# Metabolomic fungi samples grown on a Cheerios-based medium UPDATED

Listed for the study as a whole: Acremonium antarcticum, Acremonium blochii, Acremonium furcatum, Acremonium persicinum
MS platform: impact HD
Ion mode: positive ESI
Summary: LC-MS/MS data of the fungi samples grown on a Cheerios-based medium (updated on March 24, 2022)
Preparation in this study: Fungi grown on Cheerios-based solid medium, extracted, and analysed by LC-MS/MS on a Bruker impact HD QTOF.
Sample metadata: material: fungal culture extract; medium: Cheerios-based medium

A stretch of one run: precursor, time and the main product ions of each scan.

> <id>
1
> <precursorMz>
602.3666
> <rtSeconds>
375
Peak	m/e	I %
1	229.087	11
2	230.117	8
3	231.102	8
4	232.131	14
5	246.149	8
6	247.096	25
7	257.080	22
8	274.143	10
9	275.091	24
10	276.124	11
11	285.076	10
12	292.155	11
13	303.160	15
14	304.116	8
15	322.128	16
16	331.154	72
17	332.158	26
18	349.166	12
19	542.345	12
20	548.320	42
21	549.322	13
22	602.366	100

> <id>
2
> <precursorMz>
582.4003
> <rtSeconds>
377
Peak	m/e	I %
1	136.075	9
2	169.049	21
3	179.033	8
4	202.122	18
5	203.107	10
6	204.138	31
7	230.117	83
8	231.120	13
9	232.133	100
10	233.136	16
11	248.128	25
12	258.111	16
13	260.128	11
14	276.123	79
15	277.126	16
16	278.138	9
17	294.134	29
18	302.103	13
19	304.118	39
20	305.120	8
21	322.129	49
22	323.133	10

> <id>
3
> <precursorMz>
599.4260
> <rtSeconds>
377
Peak	m/e	I %
1	123.040	15
2	169.049	18
3	179.033	14
4	204.135	16
5	230.118	100
6	232.133	89
7	233.137	17
8	248.128	18
9	258.110	16
10	260.128	14
11	276.123	92
12	277.129	14
13	278.138	14
14	294.135	39
15	302.102	55
16	304.116	51
17	322.128	94
18	323.135	16
19	378.191	28
20	546.302	82
21	547.311	17
22	548.319	36

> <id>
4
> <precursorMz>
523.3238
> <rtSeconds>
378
Peak	m/e	I %
1	123.080	2
2	209.080	2
3	465.246	16
4	466.250	4
5	521.309	100
6	523.321	12

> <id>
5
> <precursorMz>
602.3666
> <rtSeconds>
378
Peak	m/e	I %
1	123.041	1
2	137.057	1
3	181.083	1
4	195.100	1
5	251.108	1
6	255.117	1
7	276.121	1
8	279.101	1
9	279.158	1
10	329.158	1
11	341.156	1
12	353.176	2
13	428.238	2
14	472.232	1
15	490.241	1
16	502.313	1
17	528.294	1
18	543.378	1
19	546.303	14
20	547.307	4
21	548.318	2
22	602.367	100

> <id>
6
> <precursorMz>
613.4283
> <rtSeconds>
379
Peak	m/e	I %
1	109.101	9
2	123.040	20
3	123.115	9
4	137.056	10
5	181.083	21
6	183.064	8
7	193.083	13
8	195.097	10
9	197.079	11
10	223.094	11
11	237.110	8
12	251.091	12
13	253.141	9
14	255.119	15
15	295.150	11
16	309.166	11
17	311.151	10
18	313.162	8
19	325.163	9
20	329.158	17
21	339.146	8
22	613.429	100

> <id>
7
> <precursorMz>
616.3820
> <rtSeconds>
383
Peak	m/e	I %
1	105.033	2
2	123.040	3
3	181.082	4
4	195.099	3
5	237.111	2
6	244.132	4
7	246.148	7
8	290.138	7
9	295.098	3
10	313.161	2
11	318.131	3
12	329.156	4
13	336.144	7
14	345.167	3
15	369.170	3
16	488.264	3
17	506.273	2
18	560.320	9
19	561.321	3
20	562.334	20
21	563.339	7
22	616.383	100

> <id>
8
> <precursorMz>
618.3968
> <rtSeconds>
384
Peak	m/e	I %
1	105.034	5
2	123.040	6
3	123.080	6
4	137.056	5
5	209.077	5
6	255.119	4
7	267.102	5
8	279.157	4
9	295.097	10
10	329.156	8
11	369.169	12
12	393.971	4
13	413.976	5
14	415.970	5
15	477.990	6
16	540.007	18
17	558.018	5
18	562.334	6
19	563.342	4
20	616.381	68
21	616.455	4
22	618.398	100

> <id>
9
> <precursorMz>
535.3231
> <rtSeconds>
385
Peak	m/e	I %
1	109.100	4
2	121.099	4
3	123.040	4
4	123.079	6
5	137.059	4
6	137.095	4
7	181.082	4
8	193.085	4
9	195.066	5
10	197.080	4
11	213.074	8
12	223.094	3
13	236.130	5
14	237.110	6
15	254.140	6
16	267.126	3
17	307.116	4
18	479.263	7
19	532.394	5
20	533.346	5
21	533.386	7
22	535.326	100

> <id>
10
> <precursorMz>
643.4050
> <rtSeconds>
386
Peak	m/e	I %
1	123.041	14
2	189.055	16
3	191.068	32
4	193.048	17
5	207.064	19
6	217.049	16
7	235.059	100
8	236.064	14
9	245.044	14
10	253.071	13
11	263.054	61
12	263.126	18
13	281.066	54
14	291.049	69
15	291.124	53
16	309.061	79
17	309.132	19
18	319.116	36
19	337.129	56
20	347.185	16
21	365.124	42
22	393.193	20

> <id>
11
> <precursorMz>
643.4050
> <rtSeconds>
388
Peak	m/e	I %
1	123.043	7
2	189.054	18
3	191.069	16
4	207.064	24
5	209.080	6
6	217.049	27
7	235.060	76
8	236.062	8
9	253.072	7
10	263.055	26
11	263.129	21
12	291.123	100
13	292.125	17
14	309.133	19
15	319.117	34
16	320.122	8
17	337.128	10
18	365.197	24
19	393.191	33
20	394.193	7
21	467.264	16
22	468.270	7

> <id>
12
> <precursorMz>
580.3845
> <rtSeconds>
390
Peak	m/e	I %
1	200.108	3
2	202.121	4
3	228.101	8
4	246.113	6
5	274.106	6
6	276.196	3
7	302.175	24
8	303.178	5
9	304.190	4
10	306.168	4
11	330.170	15
12	348.180	13
13	362.233	15
14	376.246	9
15	404.243	29
16	405.248	9
17	422.253	5
18	478.317	21
19	479.320	6
20	506.311	5
21	524.322	8
22	580.385	100

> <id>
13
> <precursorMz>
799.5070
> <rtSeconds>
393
Peak	m/e	I %
1	123.041	4
2	137.057	2
3	151.073	2
4	184.073	8
5	195.101	2
6	209.076	2
7	253.106	2
8	279.157	12
9	360.217	2
10	407.242	13
11	408.243	2
12	429.203	2
13	488.299	9
14	489.303	3
15	503.274	2
16	504.280	2
17	578.352	3
18	663.407	17
19	664.411	7
20	743.446	2
21	797.490	2
22	799.510	100

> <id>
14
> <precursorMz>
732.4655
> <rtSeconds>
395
Peak	m/e	I %
1	184.073	1
2	306.171	1
3	346.164	1
4	602.331	1
5	670.429	1
6	674.391	1
7	676.402	5
8	677.406	2
9	730.450	12
10	732.466	100

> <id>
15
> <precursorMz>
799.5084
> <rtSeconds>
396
Peak	m/e	I %
1	91.038	2
2	123.040	2
3	137.056	2
4	151.073	3
5	184.073	5
6	197.077	2
7	209.078	2
8	219.123	3
9	237.110	2
10	279.157	2
11	407.239	39
12	408.243	12
13	429.205	2
14	488.298	31
15	489.300	13
16	490.301	2
17	577.344	2
18	578.353	4
19	652.425	2
20	663.408	14
21	664.406	3
22	799.509	100

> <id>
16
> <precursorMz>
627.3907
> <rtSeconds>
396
Peak	m/e	I %
1	123.040	4
2	137.057	3
3	181.084	2
4	195.097	2
5	197.077	2
6	207.139	2
7	209.079	2
8	234.148	5
9	237.111	2
10	247.059	2
11	255.123	2
12	262.143	3
13	280.155	7
14	293.065	2
15	303.124	3
16	325.161	2
17	329.157	3
18	369.191	2
19	463.306	3
20	571.323	5
21	625.372	14
22	627.387	100

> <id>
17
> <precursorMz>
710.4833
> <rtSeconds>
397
Peak	m/e	I %
1	256.133	16
2	260.129	12
3	284.128	67
4	286.143	37
5	302.138	66
6	303.141	13
7	304.153	19
8	312.122	27
9	314.138	22
10	330.133	100
11	331.138	18
12	332.149	23
13	348.144	66
14	349.146	15
15	358.128	27
16	358.201	18
17	376.139	99
18	377.143	20
19	386.196	42
20	394.150	28
21	404.207	29
22	450.211	17

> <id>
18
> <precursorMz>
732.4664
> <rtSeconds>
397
Peak	m/e	I %
1	602.331	1
2	674.386	1
3	676.403	5
4	677.407	2
5	730.451	15
6	732.467	100

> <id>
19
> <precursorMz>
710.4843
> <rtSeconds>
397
Peak	m/e	I %
1	256.133	17
2	284.128	77
3	286.144	44
4	302.139	75
5	304.154	16
6	312.123	27
7	314.139	23
8	330.134	100
9	331.136	19
10	332.150	21
11	348.144	64
12	349.147	14
13	358.128	28
14	358.201	17
15	374.124	26
16	376.139	85
17	377.142	19
18	386.197	51
19	387.200	13
20	394.150	25
21	404.206	25
22	450.215	16

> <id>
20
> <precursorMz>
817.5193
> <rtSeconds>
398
Peak	m/e	I %
1	123.040	1
2	137.058	1
3	181.082	1
4	195.100	1
5	197.078	1
6	209.077	1
7	253.105	1
8	267.119	1
9	401.172	1
10	429.203	1
11	443.220	1
12	459.221	1
13	558.377	1
14	560.391	1
15	563.359	1
16	645.410	1
17	761.460	2
18	762.465	1
19	813.511	1
20	814.528	1
21	815.521	1
22	817.519	100

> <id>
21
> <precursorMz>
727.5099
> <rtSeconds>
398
Peak	m/e	I %
1	123.041	11
2	279.156	16
3	284.128	28
4	286.142	10
5	302.140	23
6	312.124	12
7	330.133	38
8	348.146	20
9	358.128	10
10	358.203	14
11	374.124	22
12	376.139	40
13	377.142	11
14	386.197	36
15	394.149	10
16	430.182	11
17	460.269	14
18	506.275	11
19	618.324	11
20	674.388	100
21	675.393	28
22	676.403	50

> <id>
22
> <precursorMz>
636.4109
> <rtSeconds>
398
Peak	m/e	I %
1	97.064	41
2	109.100	36
3	123.078	59
4	137.058	38
5	181.085	42
6	193.085	47
7	197.079	36
8	205.128	39
9	209.079	58
10	237.110	41
11	251.138	60
12	253.104	37
13	255.122	60
14	284.131	50
15	302.139	41
16	329.159	45
17	341.157	43
18	358.201	48
19	577.458	43
20	579.370	38
21	633.418	100
22	634.424	51

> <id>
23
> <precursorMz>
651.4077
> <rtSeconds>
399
Peak	m/e	I %
1	123.041	1
2	223.095	3
3	279.155	2
4	521.271	1
5	593.332	3
6	594.333	1
7	595.345	7
8	596.348	2
9	648.435	1
10	649.393	34
11	651.409	100

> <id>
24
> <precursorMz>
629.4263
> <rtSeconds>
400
Peak	m/e	I %
1	123.039	15
2	137.057	13
3	161.059	14
4	175.075	32
5	181.084	12
6	193.085	16
7	203.070	78
8	221.081	37
9	223.095	15
10	237.106	11
11	249.075	25
12	249.148	33
13	277.143	100
14	278.149	19
15	284.150	14
16	293.065	15
17	295.080	12
18	295.156	20
19	305.139	34
20	323.149	12
21	351.217	16
22	379.211	29

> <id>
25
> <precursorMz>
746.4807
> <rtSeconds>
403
Peak	m/e	I %
1	688.405	4
2	689.404	2
3	690.419	5
4	691.419	1
5	744.466	65
6	746.481	100

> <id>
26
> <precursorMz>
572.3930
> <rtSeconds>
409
Peak	m/e	I %
1	123.041	19
2	137.057	7
3	181.083	11
4	193.120	6
5	197.077	9
6	202.122	14
7	209.080	7
8	220.132	7
9	221.115	6
10	248.127	20
11	253.102	7
12	266.140	23
13	311.151	7
14	313.161	9
15	329.158	9
16	348.143	6
17	400.247	18
18	460.267	23
19	461.303	13
20	512.372	11
21	513.378	6
22	572.393	100

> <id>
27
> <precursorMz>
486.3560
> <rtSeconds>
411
Peak	m/e	I %
1	97.065	39
2	122.097	85
3	123.042	60
4	123.080	90
5	137.058	47
6	163.110	39
7	179.105	51
8	181.083	100
9	193.083	40
10	195.064	40
11	197.078	53
12	209.079	86
13	223.093	72
14	237.111	57
15	265.062	63
16	283.115	44
17	295.152	47
18	321.124	56
19	374.230	37
20	377.187	64
21	484.405	37
22	486.355	78

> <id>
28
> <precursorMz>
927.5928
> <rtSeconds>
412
Peak	m/e	I %
1	123.040	2
2	151.072	4
3	219.123	5
4	266.148	3
5	279.157	4
6	347.206	3
7	360.214	1
8	407.241	15
9	408.245	3
10	459.219	1
11	488.302	1
12	501.222	2
13	502.232	1
14	616.382	12
15	617.386	5
16	618.382	2
17	663.405	4
18	664.410	2
19	705.433	2
20	706.434	2
21	925.589	2
22	927.592	100

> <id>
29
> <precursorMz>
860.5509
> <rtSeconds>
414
Peak	m/e	I %
1	804.487	3
2	805.491	1
3	858.535	9
4	860.550	100

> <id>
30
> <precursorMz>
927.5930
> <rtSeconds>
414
Peak	m/e	I %
1	123.042	3
2	151.073	2
3	181.083	2
4	209.081	2
5	219.121	5
6	237.112	2
7	266.150	5
8	279.157	6
9	360.217	2
10	407.242	21
11	408.245	4
12	455.224	2
13	502.225	2
14	529.277	2
15	616.381	12
16	617.389	5
17	663.411	10
18	664.411	4
19	705.438	2
20	706.440	3
21	925.619	3
22	927.593	100

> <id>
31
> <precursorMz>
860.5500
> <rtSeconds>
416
Peak	m/e	I %
1	804.486	3
2	805.489	1
3	858.535	13
4	860.550	100

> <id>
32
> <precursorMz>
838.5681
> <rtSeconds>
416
Peak	m/e	I %
1	328.155	11
2	338.138	23
3	356.149	36
4	374.161	17
5	384.145	52
6	385.148	14
7	402.154	100
8	403.158	21
9	412.212	12
10	420.166	32
11	430.151	23
12	440.207	17
13	448.160	44
14	449.166	11
15	458.217	44
16	459.220	15
17	476.229	13
18	504.222	22
19	514.281	31
20	515.281	10
21	532.289	10
22	634.357	9

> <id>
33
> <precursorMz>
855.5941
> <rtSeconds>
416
Peak	m/e	I %
1	338.138	24
2	356.149	35
3	374.160	21
4	384.143	55
5	402.155	100
6	420.165	32
7	430.149	25
8	440.208	24
9	448.160	71
10	449.164	28
11	458.219	58
12	476.231	22
13	504.222	38
14	514.277	38
15	515.282	20
16	532.288	21
17	578.297	20
18	588.356	21
19	634.358	30
20	764.498	19
21	802.470	46
22	804.484	81

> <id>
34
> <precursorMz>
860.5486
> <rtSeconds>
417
Peak	m/e	I %
1	415.176	1
2	471.236	1
3	802.471	2
4	804.486	3
5	805.490	1
6	858.533	60
7	860.548	100

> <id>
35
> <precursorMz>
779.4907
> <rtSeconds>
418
Peak	m/e	I %
1	137.056	1
2	184.072	3
3	295.116	1
4	721.415	1
5	722.415	1
6	723.430	4
7	724.433	1
8	776.520	1
9	777.477	26
10	779.491	100

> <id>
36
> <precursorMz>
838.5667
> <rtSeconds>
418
Peak	m/e	I %
1	137.057	27
2	181.084	27
3	197.080	28
4	310.143	37
5	338.139	100
6	356.148	55
7	384.145	56
8	384.212	26
9	402.155	93
10	412.210	75
11	420.171	38
12	440.206	52
13	448.165	28
14	456.202	30
15	458.217	69
16	459.221	34
17	486.280	85
18	487.291	28
19	514.279	77
20	515.286	31
21	560.361	34
22	588.354	49

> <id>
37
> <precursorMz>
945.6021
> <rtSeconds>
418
Peak	m/e	I %
1	137.057	1
2	181.082	1
3	195.099	1
4	197.076	1
5	207.103	1
6	221.116	1
7	237.106	1
8	239.092	1
9	253.102	1
10	255.125	1
11	267.122	1
12	269.130	1
13	311.145	1
14	407.241	1
15	485.224	1
16	593.399	1
17	773.487	1
18	889.535	2
19	941.602	8
20	942.611	7
21	943.603	3
22	945.603	100

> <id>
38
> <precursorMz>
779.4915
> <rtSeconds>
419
Peak	m/e	I %
1	184.073	4
2	721.415	5
3	723.427	5
4	777.477	85
5	779.491	100

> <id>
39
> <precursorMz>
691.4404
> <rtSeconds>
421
Peak	m/e	I %
1	123.042	3
2	137.058	3
3	187.075	5
4	205.085	5
5	223.095	3
6	233.081	9
7	251.091	30
8	252.095	4
9	269.103	30
10	270.106	4
11	325.165	6
12	516.336	3
13	519.295	8
14	520.298	3
15	571.400	4
16	579.314	5
17	628.454	5
18	631.418	22
19	632.422	10
20	688.476	22
21	689.485	12
22	691.440	100

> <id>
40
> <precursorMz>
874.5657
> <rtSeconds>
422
Peak	m/e	I %
1	816.487	3
2	818.503	3
3	872.551	68
4	874.566	100

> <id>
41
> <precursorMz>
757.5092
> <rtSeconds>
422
Peak	m/e	I %
1	123.042	3
2	137.056	4
3	184.073	58
4	185.076	4
5	229.084	6
6	257.082	20
7	258.083	3
8	275.093	3
9	303.087	3
10	303.158	6
11	321.098	4
12	331.154	13
13	349.164	3
14	359.150	6
15	377.234	3
16	405.228	14
17	406.232	4
18	433.222	8
19	479.303	4
20	507.294	6
21	699.411	4
22	755.471	100

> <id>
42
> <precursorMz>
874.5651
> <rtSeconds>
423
Peak	m/e	I %
1	605.403	3
2	812.526	2
3	813.565	3
4	816.488	3
5	818.504	3
6	872.549	87
7	874.565	100

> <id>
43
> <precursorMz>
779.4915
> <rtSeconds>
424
Peak	m/e	I %
1	123.039	4
2	137.056	3
3	184.073	21
4	193.085	2
5	195.099	3
6	197.077	4
7	209.078	3
8	251.122	2
9	253.103	2
10	255.119	3
11	277.102	3
12	295.118	4
13	387.193	3
14	399.200	2
15	417.211	2
16	425.210	2
17	459.224	2
18	723.429	3
19	775.506	2
20	776.524	10
21	777.480	27
22	779.492	100

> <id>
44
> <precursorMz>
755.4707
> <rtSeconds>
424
Peak	m/e	I %
1	122.095	1
2	123.040	1
3	125.000	1
4	137.055	1
5	181.083	1
6	184.073	19
7	195.100	1
8	209.079	1
9	237.108	1
10	253.102	1
11	255.119	1
12	257.081	1
13	303.160	1
14	331.151	1
15	381.185	1
16	405.233	1
17	433.221	1
18	625.336	1
19	699.407	4
20	700.416	2
21	753.455	1
22	755.471	100

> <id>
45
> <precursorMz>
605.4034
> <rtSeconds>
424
Peak	m/e	I %
1	123.040	2
2	161.059	4
3	179.070	4
4	189.055	3
5	197.080	3
6	207.065	9
7	225.075	33
8	226.078	5
9	281.139	2
10	299.150	2
11	321.130	2
12	381.151	2
13	433.255	11
14	434.260	3
15	489.322	2
16	493.277	12
17	494.278	4
18	545.383	19
19	546.385	7
20	602.437	7
21	603.443	4
22	605.404	100

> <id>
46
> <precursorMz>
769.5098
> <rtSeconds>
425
Peak	m/e	I %
1	269.080	24
2	287.091	34
3	289.107	17
4	305.102	21
5	315.086	69
6	316.089	13
7	317.100	16
8	333.097	100
9	334.100	19
10	343.154	21
11	351.107	55
12	361.092	19
13	371.148	35
14	379.103	65
15	389.159	70
16	390.164	16
17	407.171	17
18	435.167	23
19	445.222	67
20	446.226	19
21	463.234	18
22	519.296	13

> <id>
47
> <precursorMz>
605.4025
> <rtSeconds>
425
Peak	m/e	I %
1	123.040	2
2	137.059	2
3	161.059	5
4	179.070	6
5	189.055	2
6	197.079	3
7	207.064	9
8	225.075	39
9	226.079	5
10	299.149	2
11	321.130	2
12	433.257	14
13	434.261	3
14	490.317	4
15	491.314	2
16	493.276	8
17	494.279	3
18	545.382	24
19	546.384	8
20	602.440	15
21	603.442	10
22	605.404	100

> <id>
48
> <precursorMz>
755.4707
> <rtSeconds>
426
Peak	m/e	I %
1	123.042	3
2	137.056	4
3	179.068	2
4	181.082	4
5	184.073	55
6	185.077	2
7	195.098	3
8	197.077	2
9	237.110	4
10	251.125	4
11	255.119	3
12	295.153	3
13	311.150	2
14	329.153	3
15	369.188	2
16	385.181	3
17	397.189	2
18	409.223	2
19	415.191	2
20	699.412	3
21	753.452	5
22	755.470	100

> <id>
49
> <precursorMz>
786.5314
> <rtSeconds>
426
Peak	m/e	I %
1	123.041	7
2	184.073	100
3	185.076	6
4	300.158	7
5	315.086	11
6	318.170	7
7	333.098	23
8	343.154	6
9	346.164	20
10	347.167	6
11	351.107	14
12	361.091	6
13	364.175	6
14	371.148	6
15	379.103	21
16	389.161	14
17	435.165	8
18	445.223	14
19	463.233	7
20	726.493	20
21	727.506	12
22	735.429	29

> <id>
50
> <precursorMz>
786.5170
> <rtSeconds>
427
Peak	m/e	I %
1	123.041	4
2	184.073	69
3	269.080	17
4	300.159	6
5	315.160	4
6	318.172	4
7	333.098	4
8	343.154	11
9	346.165	17
10	371.151	6
11	389.160	4
12	417.227	15
13	418.233	5
14	445.224	12
15	491.301	9
16	492.307	4
17	519.295	12
18	726.490	17
19	727.502	7
20	735.430	13
21	784.587	4
22	786.513	100

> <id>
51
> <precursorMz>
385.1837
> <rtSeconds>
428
Peak	m/e	I %
1	97.061	12
2	109.065	11
3	121.062	33
4	121.103	11
5	123.040	48
6	123.079	11
7	124.042	15
8	137.057	26
9	137.093	12
10	138.065	11
11	183.062	48
12	193.083	11
13	197.077	20
14	209.080	11
15	223.095	13
16	225.073	17
17	237.110	13
18	251.125	14
19	255.120	100
20	256.122	14
21	383.203	11
22	385.185	16

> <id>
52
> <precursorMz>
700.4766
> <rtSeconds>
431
Peak	m/e	I %
1	122.097	3
2	123.040	6
3	137.057	4
4	181.081	5
5	183.062	3
6	195.098	4
7	197.079	4
8	209.079	4
9	237.108	3
10	253.103	4
11	255.119	6
12	274.144	5
13	320.149	13
14	329.156	5
15	341.159	3
16	381.189	4
17	416.203	4
18	528.328	6
19	588.353	7
20	640.453	14
21	641.456	6
22	700.478	100

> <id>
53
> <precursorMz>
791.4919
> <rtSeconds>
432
Peak	m/e	I %
1	123.041	13
2	123.080	4
3	137.057	5
4	209.078	4
5	237.110	4
6	251.127	3
7	255.120	7
8	267.120	3
9	295.151	8
10	297.134	4
11	307.151	3
12	385.184	4
13	387.198	4
14	415.194	5
15	519.365	16
16	520.368	5
17	735.427	4
18	787.526	4
19	788.545	7
20	789.391	4
21	789.548	7
22	791.494	100

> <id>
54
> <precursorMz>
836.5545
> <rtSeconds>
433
Peak	m/e	I %
1	137.057	2
2	197.078	3
3	237.111	3
4	253.103	3
5	410.196	3
6	428.207	3
7	456.202	3
8	484.273	4
9	530.273	4
10	558.340	3
11	586.341	5
12	614.338	3
13	632.341	6
14	632.415	4
15	660.409	6
16	688.406	30
17	689.409	12
18	690.416	3
19	734.484	13
20	735.484	5
21	762.481	5
22	836.554	100

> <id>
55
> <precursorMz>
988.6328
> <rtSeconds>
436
Peak	m/e	I %
1	930.555	1
2	932.570	1
3	933.584	1
4	986.618	28
5	988.633	100

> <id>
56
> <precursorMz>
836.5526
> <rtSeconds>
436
Peak	m/e	I %
1	123.042	3
2	137.057	2
3	237.108	2
4	394.203	3
5	410.194	2
6	484.267	7
7	486.284	4
8	512.262	5
9	558.344	5
10	559.348	3
11	586.333	7
12	587.336	3
13	632.343	3
14	660.415	4
15	661.408	3
16	688.404	21
17	689.408	6
18	734.484	10
19	735.487	5
20	762.484	4
21	834.560	2
22	836.553	100

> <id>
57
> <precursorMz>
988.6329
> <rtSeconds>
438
Peak	m/e	I %
1	123.041	2
2	137.056	1
3	181.083	1
4	197.080	1
5	209.079	2
6	235.129	1
7	237.113	1
8	239.126	1
9	253.102	1
10	255.118	1
11	323.144	1
12	329.153	1
13	369.181	1
14	483.257	1
15	499.246	1
16	930.555	1
17	932.571	2
18	933.585	1
19	986.464	1
20	986.619	34
21	986.750	1
22	988.633	100

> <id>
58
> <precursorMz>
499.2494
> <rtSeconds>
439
Peak	m/e	I %
1	122.095	50
2	123.041	100
3	137.056	51
4	179.104	33
5	181.084	69
6	183.063	40
7	193.083	33
8	195.098	43
9	197.077	35
10	209.079	61
11	223.094	44
12	235.131	29
13	237.110	60
14	239.088	28
15	251.125	26
16	253.103	28
17	255.120	64
18	267.120	25
19	295.148	45
20	309.169	29
21	497.270	29
22	499.247	33

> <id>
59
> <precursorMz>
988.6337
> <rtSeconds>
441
Peak	m/e	I %
1	123.043	10
2	181.081	4
3	197.079	4
4	221.117	5
5	223.095	3
6	235.130	4
7	237.111	5
8	253.104	4
9	255.121	8
10	267.120	4
11	269.134	5
12	295.152	5
13	311.149	4
14	325.163	4
15	399.199	5
16	407.245	3
17	437.210	3
18	497.233	4
19	517.258	6
20	557.287	4
21	986.615	21
22	988.634	100

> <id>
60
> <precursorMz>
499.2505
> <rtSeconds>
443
Peak	m/e	I %
1	123.042	96
2	137.058	41
3	163.071	31
4	179.065	41
5	181.083	100
6	195.098	71
7	197.078	33
8	209.077	84
9	221.114	29
10	223.093	62
11	235.131	46
12	237.109	77
13	239.089	33
14	251.125	49
15	253.105	34
16	255.122	64
17	295.150	52
18	309.164	30
19	325.159	35
20	369.189	31
21	497.231	35
22	499.250	36
